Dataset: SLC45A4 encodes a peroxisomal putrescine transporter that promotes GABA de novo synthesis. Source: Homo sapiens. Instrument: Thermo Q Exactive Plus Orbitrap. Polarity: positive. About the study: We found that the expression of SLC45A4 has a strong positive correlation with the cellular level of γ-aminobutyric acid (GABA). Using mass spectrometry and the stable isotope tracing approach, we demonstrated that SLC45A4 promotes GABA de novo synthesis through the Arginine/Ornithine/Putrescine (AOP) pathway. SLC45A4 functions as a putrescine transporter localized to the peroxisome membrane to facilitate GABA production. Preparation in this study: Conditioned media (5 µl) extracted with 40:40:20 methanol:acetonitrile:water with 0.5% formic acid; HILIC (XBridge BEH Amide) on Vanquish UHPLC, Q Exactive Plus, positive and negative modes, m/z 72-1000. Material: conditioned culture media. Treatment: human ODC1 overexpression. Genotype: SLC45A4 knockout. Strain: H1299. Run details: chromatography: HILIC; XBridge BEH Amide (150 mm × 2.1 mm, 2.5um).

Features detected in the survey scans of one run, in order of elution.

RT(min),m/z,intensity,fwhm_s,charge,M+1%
12.89,540.331,4.5e4,6,-,-
12.89,111.017,4.4e4,40,-,-
12.89,142.134,5.5e4,39,-,-
12.89,282.866,4.4e4,6,-,-
12.92,241.050,1.0e5,43,-,-
12.93,206.028,4.8e4,16,-,-
12.94,247.004,5.3e4,28,-,-
12.94,179.118,4.7e4,10,-,-
12.94,245.100,4.4e4,76,-,-
12.94,183.113,4.4e4,3,-,-
12.95,200.023,1.2e5,45,-,-
12.95,96.056,5.9e4,447,-,-
12.95,429.275,4.5e4,9,-,-
12.95,150.113,4.7e4,80,-,-
12.97,184.046,5.1e4,25,-,-
12.98,167.049,7.4e4,45,-,-
12.98,119.086,5.3e4,7,-,-
12.99,176.997,7.3e4,45,-,-
12.99,282.866,5.0e4,17,-,-
12.99,267.144,5.0e4,61,-,-
13.00,76.076,4.4e4,43,-,-
13.01,224.150,5.2e4,33,-,-
13.04,120.102,4.8e4,56,-,-
13.06,199.999,5.8e4,83,-,-
13.07,197.090,7.3e4,194,-,-
13.07,157.170,5.3e4,72,-,-
13.07,212.129,4.4e4,3,-,-
13.07,166.052,4.9e4,18,-,-
13.08,187.058,2.1e5,299,-,-
13.08,252.171,6.1e4,161,-,-
13.08,298.150,5.2e4,80,-,-
13.08,103.040,4.8e4,16,-,-
13.09,244.166,4.5e4,30,-,-
13.10,93.022,4.4e4,47,-,-
13.11,503.330,4.4e4,5,-,-
13.12,146.093,5.3e4,77,-,-
13.13,240.108,4.7e4,13,-,-
13.14,296.171,4.4e4,13,-,-
13.15,244.166,4.6e4,3,-,-
13.16,204.123,4.4e4,12,-,-
13.17,200.989,5.1e4,14,-,-
13.18,284.186,6.4e4,150,-,-
13.18,183.077,4.4e4,35,-,-
13.19,250.025,5.1e4,83,-,-
13.19,208.118,5.0e4,57,-,-
13.19,183.113,4.5e4,13,-,-
13.20,155.076,5.7e4,363,-,-
13.20,158.068,4.8e4,52,-,-
13.20,201.037,4.6e4,10,-,-
13.21,262.165,4.9e4,29,-,-
13.21,148.061,4.4e4,19,-,-
13.23,178.073,4.4e4,21,-,-
13.24,257.933,1.2e5,15,-,-
13.24,130.050,6.8e4,73,-,-
13.24,724.470,5.0e4,4,-,-
13.24,414.270,5.1e4,5,-,-
13.24,222.149,4.9e4,72,-,-
13.24,131.082,4.8e4,96,-,-
13.24,371.252,4.7e4,12,-,-
13.24,335.182,4.5e4,5,-,-
13.25,181.134,5.5e4,144,-,-
13.26,503.331,5.2e4,10,-,-
13.27,175.119,4.8e4,17,-,-
13.27,253.045,4.7e4,4,-,-
13.28,131.045,4.4e4,3,-,-
13.29,282.866,4.4e4,6,-,-
13.32,395.239,4.6e4,11,-,-
13.33,451.289,4.5e4,6,-,-
13.34,175.108,5.9e4,97,-,-
13.34,302.269,4.8e4,19,-,-
13.34,158.056,4.6e4,18,-,-
13.34,150.076,5.3e4,88,-,-
13.34,243.065,4.9e4,88,-,-
13.36,112.076,4.8e4,29,-,-
13.36,371.252,4.5e4,9,-,-
13.37,250.058,6.1e4,40,-,-
13.38,143.082,4.9e4,60,-,-
13.38,153.077,4.5e4,40,-,-
13.39,327.201,4.4e4,7,-,-
13.39,142.939,1.1e5,27,-,-
13.41,310.222,4.5e4,14,-,-
13.42,406.280,1.7e5,95,1,23
13.42,228.124,5.1e4,71,-,-
13.42,153.103,5.0e4,98,-,-
13.42,160.097,5.4e4,117,-,-
13.42,198.186,4.9e4,97,-,-
13.43,98.061,4.4e4,32,-,-
13.43,392.265,7.3e4,69,-,-
13.43,139.087,5.3e4,85,-,-
13.43,159.113,5.0e4,97,-,-
13.43,414.270,4.5e4,11,-,-
13.44,120.066,6.6e4,88,-,-
13.46,205.143,5.1e4,91,-,-
13.46,280.175,4.8e4,69,-,-
13.47,179.118,6.0e4,140,-,-
13.47,344.207,5.0e4,28,-,-
13.47,188.092,6.1e4,216,-,-
13.47,174.149,5.6e4,144,-,-
13.47,302.197,5.0e4,161,-,-
13.48,264.254,6.4e4,378,-,-
13.48,213.160,4.5e4,39,-,-
13.49,168.066,4.5e4,16,-,-
13.49,326.196,4.4e4,6,-,-
13.49,204.123,4.5e4,5,-,-
13.50,244.227,5.1e4,105,-,-
13.50,131.045,4.5e4,8,-,-
13.50,132.066,4.8e4,57,-,-
13.52,84.045,4.6e4,23,-,-
13.52,247.227,5.9e4,164,-,-
13.55,429.275,4.4e4,5,-,-
13.55,246.170,4.4e4,3,-,-
13.56,388.212,5.2e4,61,-,-
13.56,224.150,4.6e4,9,-,-
13.57,194.154,6.9e4,159,-,-
13.57,338.108,4.7e4,17,-,-
13.57,302.269,4.5e4,3,-,-
13.57,158.081,4.5e4,6,-,-
13.57,97.065,4.5e4,76,-,-
13.60,262.907,6.3e4,113,-,-
13.60,650.397,4.5e4,6,-,-
13.60,241.148,4.5e4,5,-,-
13.60,175.119,4.5e4,13,-,-
13.60,197.128,5.4e4,40,-,-
13.60,158.068,4.5e4,12,-,-
13.60,158.922,4.5e4,19,-,-
13.61,264.145,4.5e4,3,-,-
13.62,101.060,5.1e4,170,-,-
13.62,328.212,4.5e4,24,-,-
13.62,154.123,5.4e4,145,-,-
13.64,166.098,5.5e4,56,-,-
13.64,296.101,4.6e4,108,-,-
13.64,400.254,4.4e4,4,-,-
13.65,503.331,5.0e4,4,-,-
13.66,230.248,6.7e4,485,-,-
13.68,278.212,5.3e4,101,-,-
13.68,327.201,4.5e4,6,-,-
13.68,228.150,4.5e4,13,-,-
13.70,241.148,5.7e4,7,-,-
13.70,203.092,4.6e4,7,-,-
13.71,302.269,4.7e4,36,-,-
13.72,157.050,5.0e4,70,-,-
13.72,256.264,4.7e4,94,-,-
13.73,205.143,4.6e4,15,-,-
13.77,151.087,4.8e4,136,-,-
13.78,310.222,4.5e4,8,-,-
13.78,414.270,4.4e4,89,-,-
13.79,224.150,4.8e4,85,-,-
13.80,214.180,5.1e4,12,-,-
13.81,194.998,7.5e4,163,-,-
13.81,158.068,4.8e4,32,-,-
13.81,120.102,4.7e4,27,-,-
13.83,167.107,4.6e4,54,-,-
13.84,259.116,5.4e4,135,-,-
13.84,327.202,4.6e4,16,-,-
13.84,296.171,4.8e4,9,-,-
13.86,503.330,4.9e4,16,-,-
13.86,153.077,4.4e4,26,-,-
13.89,139.087,4.5e4,41,-,-
13.90,183.077,4.5e4,14,-,-
13.92,141.102,4.7e4,11,-,-
13.92,344.207,4.8e4,27,-,-
13.93,371.252,4.7e4,7,-,-
13.94,366.140,5.0e4,112,-,-
13.95,160.062,6.1e4,164,-,-
13.95,142.087,4.5e4,14,-,-
13.97,328.212,4.6e4,19,-,-
13.97,112.076,4.5e4,54,-,-
13.98,210.930,4.8e4,35,-,-
13.98,185.165,4.7e4,35,-,-
14.00,240.132,5.6e4,151,-,-
14.00,227.212,4.6e4,31,-,-
14.01,150.113,4.5e4,10,-,-
14.02,184.118,5.3e4,76,-,-
14.02,393.298,5.5e4,144,-,-
14.02,262.165,4.6e4,41,-,-
14.02,433.284,4.6e4,30,-,-
14.02,451.289,4.5e4,27,-,-
14.03,200.968,7.7e4,166,-,-
14.03,156.949,4.6e4,5,-,-
14.03,310.222,4.6e4,12,-,-
14.03,400.254,4.4e4,3,-,-
14.04,199.999,4.9e4,38,-,-
14.04,183.113,4.6e4,36,-,-
14.07,216.980,5.2e4,54,-,-
14.08,241.148,4.5e4,20,-,-
14.11,446.260,4.4e4,5,-,-
14.12,186.953,7.2e4,172,-,-
14.14,227.176,4.9e4,151,-,-
14.16,143.082,4.6e4,32,-,-
14.23,371.252,4.7e4,15,-,-
14.33,264.145,4.9e4,10,-,-
14.35,429.275,4.4e4,4,-,-
14.36,240.885,4.5e4,39,-,-
14.37,213.160,4.6e4,111,-,-
14.41,309.218,4.7e4,74,-,-
14.41,282.866,4.5e4,29,-,-
14.41,215.125,4.9e4,84,-,-
14.44,183.113,4.5e4,34,-,-
14.51,119.086,5.5e4,152,-,-
14.52,141.102,4.4e4,45,-,-
